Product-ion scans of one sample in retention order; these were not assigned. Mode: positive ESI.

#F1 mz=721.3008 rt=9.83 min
530.232 7, 586.327 9, 602.238 16, 630.208 6, 632.382 10,
648.232 25, 668.323 4, 685.359 5, 686.303 100, 703.322 19,
704.359 14

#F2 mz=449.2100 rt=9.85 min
393.081 100, 417.082 4, 431.229 27, 432.208 17

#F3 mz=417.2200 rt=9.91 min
119.040 100, 120.029 62, 121.008 19, 127.006 7, 128.024 4,
133.008 5, 278.090 5, 279.078 7, 295.086 5, 296.077 16,
297.103 22, 399.185 15

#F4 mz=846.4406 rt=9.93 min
397.439 4, 415.216 100, 432.201 68, 605.479 4, 660.820 5,
661.678 31, 741.306 4, 755.443 7, 793.297 8, 810.667 5,
811.480 14, 827.590 8, 828.413 33, 829.436 22, 846.448 18

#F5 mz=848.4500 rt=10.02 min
415.217 23, 416.193 60, 417.170 19, 433.313 14, 439.186 14,
463.307 14, 649.438 13, 662.750 15, 663.664 14, 669.351 26,
685.321 17, 715.403 19, 747.606 30, 757.347 14, 758.089 15,
761.636 25, 766.311 13, 767.361 19, 785.516 25, 793.378 16,
795.407 19, 805.451 15, 813.463 49, 820.594 16, 829.687 20,
830.530 47, 831.417 100, 832.192 23

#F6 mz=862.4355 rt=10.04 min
329.182 8, 417.272 9, 431.171 14, 495.891 8, 511.320 10,
551.214 9, 578.551 9, 617.396 15, 651.181 19, 655.743 8,
669.235 9, 677.601 24, 695.455 14, 710.213 10, 724.334 13,
733.274 12, 743.272 8, 751.069 11, 775.541 8, 802.480 9,
806.447 14, 809.494 17, 820.287 8, 826.575 10, 827.424 69,
844.454 84, 845.426 100, 846.311 13

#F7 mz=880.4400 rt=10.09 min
450.310 39, 537.432 4, 665.271 100, 711.261 6, 845.475 32,
862.360 13, 863.435 22

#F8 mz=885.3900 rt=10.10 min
283.059 5, 453.175 71, 454.194 100, 455.180 63, 625.580 12,
867.402 9

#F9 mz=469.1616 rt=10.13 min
319.085 100, 321.066 9, 451.216 13, 469.156 23

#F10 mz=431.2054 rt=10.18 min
119.048 17, 133.033 4, 135.036 72, 279.113 21, 280.061 12,
281.055 15, 297.082 100, 413.188 47

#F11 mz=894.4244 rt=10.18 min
463.221 18, 511.380 17, 543.271 12, 652.501 11, 656.289 13,
677.376 14, 689.450 13, 742.536 15, 758.875 14, 759.531 20,
760.454 12, 782.554 12, 788.436 13, 809.484 17, 834.665 12,
838.327 19, 841.420 22, 845.367 13, 848.289 24, 851.437 18,
852.313 18, 859.452 100, 862.512 15, 864.476 14, 865.321 17,
876.363 73, 877.486 70, 885.488 12

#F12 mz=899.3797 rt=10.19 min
444.347 14, 453.233 94, 469.196 65, 487.346 30, 544.462 13,
559.430 18, 601.285 42, 603.132 18, 619.429 41, 639.518 14,
707.917 22, 737.428 12, 739.376 25, 749.385 63, 765.376 15,
766.272 14, 783.678 15, 828.313 20, 837.012 14, 843.271 16,
846.605 18, 853.377 14, 855.401 16, 857.220 16, 861.238 22,
864.412 24, 881.384 100, 882.414 79

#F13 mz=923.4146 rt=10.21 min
297.102 6, 305.091 6, 388.902 8, 475.232 7, 477.166 6,
493.212 9, 495.319 10, 561.360 5, 625.231 14, 641.212 7,
663.397 16, 702.780 7, 743.358 5, 763.800 6, 773.367 35,
784.596 11, 787.281 6, 803.190 7, 832.634 8, 861.632 6,
877.541 17, 887.395 23, 888.290 9, 893.432 9, 895.392 8,
897.693 6, 905.492 100, 906.603 32

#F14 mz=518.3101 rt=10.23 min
297.067 5, 465.205 8, 472.227 7, 483.265 49, 499.249 6,
500.374 42, 501.145 100

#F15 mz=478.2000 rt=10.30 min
119.029 68, 120.030 36, 121.039 11, 133.021 8, 134.041 5,
224.086 5, 251.089 16, 252.093 14, 253.081 16, 267.081 7,
268.104 8, 269.166 9, 279.090 9, 280.073 10, 281.101 13,
297.062 5, 328.092 5, 344.109 5, 357.059 9, 358.044 15,
415.182 29, 430.168 7, 431.205 8, 432.197 100, 443.235 5,
459.285 6, 460.180 42, 461.218 40

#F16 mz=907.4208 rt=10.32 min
283.063 18, 287.023 5, 451.193 5, 495.355 4, 585.530 7,
625.607 12, 647.526 100, 649.760 6, 665.564 5, 757.463 10,
759.446 11, 773.457 8, 868.432 4, 869.658 5, 871.606 7,
872.520 11, 879.555 4, 889.517 37, 890.373 9

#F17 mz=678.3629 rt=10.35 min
184.035 5, 493.317 38, 643.333 12, 660.293 29, 661.378 100,
678.372 10

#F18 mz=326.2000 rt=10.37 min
207.030 100, 253.040 24, 263.120 34, 281.121 6, 291.068 60,
307.161 5, 308.189 15, 309.104 47

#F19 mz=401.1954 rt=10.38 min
119.063 100, 133.005 8, 151.046 8, 215.060 9, 233.073 9,
235.058 5, 265.063 11, 331.189 4, 347.173 5, 355.149 5,
365.228 16, 383.222 51

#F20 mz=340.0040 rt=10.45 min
83.084 6, 173.043 40, 174.109 6, 219.014 9, 221.166 11,
247.246 6, 249.125 6, 265.193 10, 267.125 15, 269.157 14,
276.096 24, 277.218 7, 279.171 17, 280.118 8, 283.139 7,
293.170 23, 294.158 45, 295.172 8, 297.178 8, 303.279 10,
304.263 14, 305.301 7, 311.115 13, 312.202 6, 321.186 100,
322.197 86, 323.166 38, 324.992 11

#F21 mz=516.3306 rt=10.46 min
138.001 4, 375.325 5, 415.266 9, 456.357 5, 460.265 5,
470.231 10, 481.269 24, 485.306 4, 486.344 11, 498.309 26,
499.248 100

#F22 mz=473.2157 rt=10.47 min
119.052 100, 337.102 7, 353.160 5, 427.152 20, 455.229 68,
456.200 10

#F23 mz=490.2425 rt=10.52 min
297.053 12, 376.219 8, 401.370 5, 415.208 27, 416.234 11,
417.216 17, 444.286 9, 455.239 14, 472.216 43, 473.243 100

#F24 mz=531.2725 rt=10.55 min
119.039 34, 133.002 30, 199.059 5, 217.068 6, 235.113 64,
237.138 9, 243.048 28, 247.108 6, 261.084 12, 277.087 5,
279.067 17, 295.104 4, 307.077 69, 397.182 52, 411.174 100

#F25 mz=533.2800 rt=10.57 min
119.053 50, 120.020 23, 133.012 37, 134.015 20, 235.132 50,
236.113 64, 237.108 23, 238.121 8, 243.059 25, 244.048 27,
245.060 11, 247.100 7, 261.076 9, 262.089 10, 279.088 13,
280.109 14, 307.091 50, 308.097 60, 309.093 27, 397.198 21,
398.188 55, 399.197 29, 411.179 29, 412.182 100, 413.194 60,
473.139 8, 515.285 18, 516.264 7

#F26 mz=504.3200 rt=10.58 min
413.254 8, 415.188 37, 416.189 4, 417.195 5, 419.314 4,
430.177 8, 469.249 33, 486.308 16, 487.256 100

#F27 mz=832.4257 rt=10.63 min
295.187 7, 316.809 5, 339.253 6, 355.093 10, 383.156 5,
427.322 7, 437.218 19, 438.333 10, 519.290 31, 624.257 6,
647.641 15, 699.411 6, 721.354 7, 727.358 8, 741.468 8,
745.545 10, 751.280 10, 760.808 7, 769.492 6, 776.248 7,
779.461 11, 786.498 12, 796.580 9, 797.377 100, 802.280 8,
804.263 5, 814.297 32, 815.378 53

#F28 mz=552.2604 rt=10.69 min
119.978 14, 137.990 48, 415.245 10, 516.257 11, 534.269 100,
535.323 19, 543.475 6

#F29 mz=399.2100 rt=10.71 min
119.070 100, 120.044 65, 121.045 18, 264.105 10, 265.111 13,
279.096 4, 285.120 14, 299.125 13, 329.141 10, 353.154 4,
361.278 4, 363.200 8, 381.204 17

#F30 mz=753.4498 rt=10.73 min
233.081 27, 279.087 17, 293.048 14, 338.242 12, 339.240 81,
437.296 10, 619.128 15, 639.130 10, 640.129 6, 647.028 6,
653.345 7, 655.605 9, 659.330 6, 660.278 8, 668.117 8,
677.960 9, 693.385 92, 697.465 8, 700.533 9, 707.398 26,
709.270 16, 717.275 10, 718.334 24, 721.362 6, 723.371 13,
730.402 6, 735.374 73, 736.441 100

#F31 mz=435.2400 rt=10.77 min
171.065 8, 209.067 19, 210.088 27, 211.069 18, 225.132 6,
265.138 10, 266.132 11, 267.146 15, 269.141 8, 287.143 22,
317.095 10, 319.195 5, 321.101 5, 322.987 9, 324.124 11,
347.188 4, 363.163 6, 365.203 11, 375.120 17, 379.140 40,
389.182 10, 399.258 11, 403.138 4, 416.334 5, 417.213 75,
418.195 100

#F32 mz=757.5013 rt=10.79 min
269.250 6, 281.098 6, 307.212 9, 339.195 5, 342.213 6,
343.142 100, 429.232 5, 437.266 52, 470.366 5, 503.166 5,
603.560 23, 606.328 5, 622.423 6, 623.297 25, 624.258 5,
663.211 5, 697.422 6, 701.424 7, 704.374 8, 711.377 9,
713.382 8, 714.350 5, 715.318 7, 721.359 6, 722.367 30,
727.428 11, 739.341 75, 740.341 67

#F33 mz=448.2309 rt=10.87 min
391.203 8, 392.105 27, 413.235 5, 430.480 14, 431.219 100

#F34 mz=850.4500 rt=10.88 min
221.944 9, 313.314 9, 436.170 10, 437.226 9, 475.188 11,
553.358 30, 577.472 8, 617.175 9, 651.509 100, 655.448 9,
661.293 9, 665.520 22, 689.277 8, 699.252 8, 703.304 11,
714.903 17, 717.396 9, 751.604 20, 763.462 14, 768.261 11,
790.568 9, 797.512 10, 804.505 9, 806.965 9, 809.586 7,
815.445 35, 832.446 59, 833.473 48

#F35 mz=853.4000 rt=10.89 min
423.170 9, 437.183 69, 438.199 100, 439.196 71, 453.267 5,
654.656 8, 793.575 4, 818.440 4, 835.452 12, 836.510 15

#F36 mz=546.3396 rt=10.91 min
239.113 6, 415.307 6, 511.279 20, 528.254 34, 529.350 100,
546.336 4

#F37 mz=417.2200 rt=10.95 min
119.085 100, 120.089 65, 121.092 16

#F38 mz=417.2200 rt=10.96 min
119.043 100, 120.025 71, 121.041 20, 126.995 8, 132.997 5,
278.037 4, 279.078 9, 295.096 4, 296.093 19, 297.100 26

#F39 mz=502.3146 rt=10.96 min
372.162 4, 373.139 10, 415.255 20, 428.152 5, 429.147 23,
467.243 8, 484.153 21, 485.282 100

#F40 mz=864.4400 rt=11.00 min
465.301 5, 469.196 4, 604.577 5, 636.261 5, 645.336 4,
653.666 15, 657.608 4, 679.617 28, 750.341 5, 766.725 4,
770.458 4, 773.429 7, 788.429 8, 803.712 5, 804.654 9,
808.354 8, 815.342 7, 818.294 5, 828.842 7, 829.542 35,
830.580 5, 833.216 7, 846.442 27, 847.605 100

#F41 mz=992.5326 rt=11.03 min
497.263 4, 535.438 5, 683.386 6, 691.419 4, 706.358 4,
715.400 4, 781.551 6, 812.758 6, 831.363 9, 863.590 5,
876.141 4, 890.482 5, 916.571 4, 917.859 4, 930.275 5,
938.741 7, 939.697 5, 946.372 13, 948.362 6, 955.338 4,
956.629 8, 957.499 100, 974.410 27, 975.480 22, 976.555 6

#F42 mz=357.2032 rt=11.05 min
119.059 7, 126.082 13, 161.059 4, 167.085 5, 177.077 4,
184.088 88, 195.078 84, 213.037 100, 223.063 22, 238.078 17,
241.080 8, 251.059 4, 266.081 81, 284.089 12, 301.128 4,
322.139 7, 339.182 22

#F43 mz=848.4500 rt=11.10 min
415.179 66, 416.213 100, 417.276 48, 432.191 10, 433.196 14,
434.237 12, 533.393 6, 747.624 9, 813.438 7, 830.392 9,
831.457 11

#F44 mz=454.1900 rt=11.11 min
263.122 5, 319.123 4, 351.173 6, 408.248 4, 435.240 100,
436.247 58, 437.258 4

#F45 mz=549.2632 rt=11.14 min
313.222 4, 320.072 9, 412.176 9, 415.127 5, 430.207 5,
455.195 5, 458.156 17, 460.885 14, 475.443 8, 476.151 99,
489.196 18, 493.265 10, 503.308 8, 505.125 6, 513.349 11,
514.247 35, 519.230 18, 521.321 6, 531.277 100, 532.242 78,
540.345 4

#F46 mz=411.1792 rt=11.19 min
111.023 11, 132.987 100, 215.061 5, 243.074 31, 261.071 35,
277.078 12, 375.266 4, 392.327 7, 393.230 21, 394.256 4

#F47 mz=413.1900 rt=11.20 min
119.017 31, 128.983 14, 132.980 26, 173.003 8, 199.042 11,
215.019 7, 227.040 7, 245.035 16, 261.049 5, 263.050 14,
279.050 100, 395.157 27

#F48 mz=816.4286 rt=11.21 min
605.606 10, 630.579 4, 631.582 100, 781.385 9, 798.451 12,
799.466 9

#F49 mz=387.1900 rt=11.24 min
101.060 5, 119.085 4, 175.015 54, 191.106 5, 227.047 4,
231.078 16, 275.067 25, 331.130 100

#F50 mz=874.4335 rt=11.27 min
494.300 5, 553.383 8, 559.287 5, 569.282 17, 607.297 8,
614.616 5, 689.633 13, 740.433 22, 741.361 100, 787.660 8,
821.315 5, 839.444 16, 856.493 17, 857.404 31

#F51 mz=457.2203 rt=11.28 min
119.030 100, 132.992 12, 243.069 5, 251.103 4, 279.064 8,
303.104 4, 319.063 4, 321.097 57, 337.092 25, 387.204 4,
397.194 7, 411.149 5, 439.209 41, 440.230 8

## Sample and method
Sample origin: Homo sapiens
Acquired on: LTQ Orbitrap Velos
Preparation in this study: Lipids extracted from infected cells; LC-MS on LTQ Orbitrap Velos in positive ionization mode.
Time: 60 h post-infection
Treatment: icSARS-CoV infection
Method: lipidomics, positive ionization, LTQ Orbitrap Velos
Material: cells
Dose: MOI 5
Strain: 2B4
Study: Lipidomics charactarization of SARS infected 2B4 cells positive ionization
